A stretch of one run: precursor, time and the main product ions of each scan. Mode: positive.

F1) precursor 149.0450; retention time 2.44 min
65.039 109
73.047 332
75.027 239
91.058 999
93.037 497
121.029 255
149.044 664

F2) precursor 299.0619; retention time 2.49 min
58.058 48
98.136 49
136.004 49
156.111 63
164.828 52
179.842 55
220.197 115
220.228 216
283.030 165
299.062 999

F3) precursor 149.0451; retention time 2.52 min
67.978 112
73.047 523
75.027 394
91.058 999
93.037 550
112.900 112
114.118 103
115.970 170
121.029 340
130.004 108
149.044 501

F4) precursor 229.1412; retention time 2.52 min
70.066 227
84.069 37
91.088 35
95.008 37
206.186 39
215.019 37
224.113 113
229.141 999

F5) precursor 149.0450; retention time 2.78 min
53.904 104
62.961 106
66.942 102
73.047 630
75.027 237
78.951 120
87.898 104
89.909 96
91.058 999
93.037 466
107.086 139
121.029 437
121.039 107
149.045 635

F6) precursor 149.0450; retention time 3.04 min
73.047 348
75.027 338
91.058 999
93.037 394
93.070 135
115.971 140
121.029 148
133.016 124
149.045 516

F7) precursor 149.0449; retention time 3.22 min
73.047 529
75.027 369
91.058 999
93.037 447
93.071 160
115.970 239
121.028 360
149.045 518

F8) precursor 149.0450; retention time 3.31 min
50.942 105
73.047 475
75.027 383
91.058 999
93.037 505
115.970 173
121.029 353
121.040 159
133.015 129
149.044 648

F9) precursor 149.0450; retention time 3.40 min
65.039 142
73.047 318
75.027 277
91.058 999
93.037 354
121.029 181
149.045 468

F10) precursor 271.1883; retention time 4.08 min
103.021 47
109.102 105
149.133 146
224.103 80
224.124 68
271.188 999

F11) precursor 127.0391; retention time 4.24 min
53.039 82
55.019 123
67.936 48
71.050 120
76.104 43
81.034 101
81.071 86
85.029 42
86.097 44
99.044 70
109.029 161
127.039 999

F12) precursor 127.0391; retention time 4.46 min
55.018 95
71.050 134
81.034 112
81.070 62
86.097 51
99.045 99
109.028 119
127.039 999

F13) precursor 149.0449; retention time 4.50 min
58.025 111
73.047 468
75.027 206
79.055 157
91.058 999
93.037 443
93.070 144
121.029 495
149.044 565

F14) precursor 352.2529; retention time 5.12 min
55.055 29
57.016 21
60.082 73
69.070 37
83.086 38
97.101 24
280.300 999
280.335 45
316.276 945
352.253 442

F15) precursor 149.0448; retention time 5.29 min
73.047 484
75.027 297
91.058 999
93.037 449
121.028 511
149.045 558

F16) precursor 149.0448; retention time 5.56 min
65.039 302
65.987 43
73.047 192
75.027 124
91.058 421
93.037 164
111.044 74
121.029 999
121.040 214

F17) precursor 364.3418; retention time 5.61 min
57.071 116
62.778 47
74.097 999
84.097 45
129.623 47
151.801 48
163.295 49
222.707 115

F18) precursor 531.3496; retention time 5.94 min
62.997 59
84.930 61
145.036 57
169.882 60
303.327 83
335.882 69
473.345 159
531.348 999

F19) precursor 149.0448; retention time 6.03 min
73.047 273
91.058 948
93.037 518
93.070 337
121.029 999
121.038 226
126.026 209
149.045 576

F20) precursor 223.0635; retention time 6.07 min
73.048 345
91.058 796
102.905 344
137.847 412
197.018 364
223.064 999

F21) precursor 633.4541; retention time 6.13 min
53.578 30
59.518 29
138.293 32
179.534 32
217.712 114
217.739 295
303.312 50
303.345 39
633.454 999

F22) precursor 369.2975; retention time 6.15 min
95.086 27
120.932 22
303.330 52
369.301 999

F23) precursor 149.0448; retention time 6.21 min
65.039 332
67.055 410
73.047 526
79.055 461
81.071 729
89.106 258
91.058 640
93.037 505
93.070 999
107.086 655
121.029 665

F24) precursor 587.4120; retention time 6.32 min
162.998 33
217.970 148
217.998 155
303.338 45
306.913 35
587.412 999

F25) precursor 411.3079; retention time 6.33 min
69.957 32
80.938 31
105.029 32
121.099 27
130.056 34
218.179 120
218.206 181
303.314 40
411.308 999

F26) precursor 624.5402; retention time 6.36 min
57.071 127
74.097 999
303.335 31

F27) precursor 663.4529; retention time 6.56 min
57.071 158
130.920 33
172.981 34
224.147 95
262.267 37
327.078 267
383.140 354
439.203 562
495.265 999
551.328 365
607.384 81

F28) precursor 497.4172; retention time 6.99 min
66.064 37
87.070 30
189.018 38
217.872 192
217.899 166
303.344 49
304.755 35
413.007 33
497.417 999

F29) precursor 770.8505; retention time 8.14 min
90.977 612
158.964 575
224.112 72
226.951 999
294.939 39
318.271 37
362.925 113
581.749 28
747.132 33

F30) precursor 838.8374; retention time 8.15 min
90.977 434
158.964 444
162.072 20
226.951 999
294.938 46
362.926 143
430.914 38
755.258 21

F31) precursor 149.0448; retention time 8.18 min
54.998 215
73.047 336
91.058 999
93.037 284
100.975 236
118.941 225
121.028 309
149.045 606

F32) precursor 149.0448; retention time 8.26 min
59.054 119
73.047 404
85.077 142
91.058 999
93.037 550
121.029 498
149.045 316

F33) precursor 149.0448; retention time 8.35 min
71.930 177
72.938 183
73.047 528
75.027 320
91.058 999
93.037 459
121.029 445
121.039 125
121.966 152
149.045 684

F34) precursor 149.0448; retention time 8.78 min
65.039 129
72.938 111
73.047 425
75.027 365
91.058 999
93.037 412
107.906 398
115.970 339
116.966 115
121.028 241
125.917 133
138.986 214
143.927 249
149.045 525

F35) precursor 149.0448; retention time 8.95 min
73.047 380
75.027 269
91.058 999
93.037 448
107.906 235
115.970 233
116.966 120
118.883 91
121.028 356
121.039 114
121.965 102
143.927 142
149.045 467

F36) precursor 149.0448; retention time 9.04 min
73.048 794
75.027 344
91.058 999
93.037 808
93.888 115
107.906 175
115.970 268
116.966 157
121.028 447
133.014 140
138.986 135
149.044 698

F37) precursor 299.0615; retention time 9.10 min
91.058 56
150.909 30
220.204 186
281.051 42
283.030 221
285.029 86
299.062 999

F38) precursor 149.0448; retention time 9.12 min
73.047 423
75.027 212
79.949 131
91.058 999
93.037 486
107.906 148
115.970 307
121.029 224
131.033 99
138.987 118
149.044 397

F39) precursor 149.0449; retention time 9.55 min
65.039 88
72.937 83
73.047 447
75.027 310
91.058 999
93.037 500
115.970 203
116.966 165
121.029 206
141.131 69
149.045 421

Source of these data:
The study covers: Botrytis cinerea, Bacillus subtilis
Acquired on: Q Exactive HF
Preparation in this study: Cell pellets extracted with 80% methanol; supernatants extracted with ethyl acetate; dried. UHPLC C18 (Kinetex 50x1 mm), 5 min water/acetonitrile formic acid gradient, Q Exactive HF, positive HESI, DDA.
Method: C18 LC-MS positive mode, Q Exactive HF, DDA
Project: Botrytis-Bacillus - Interaction
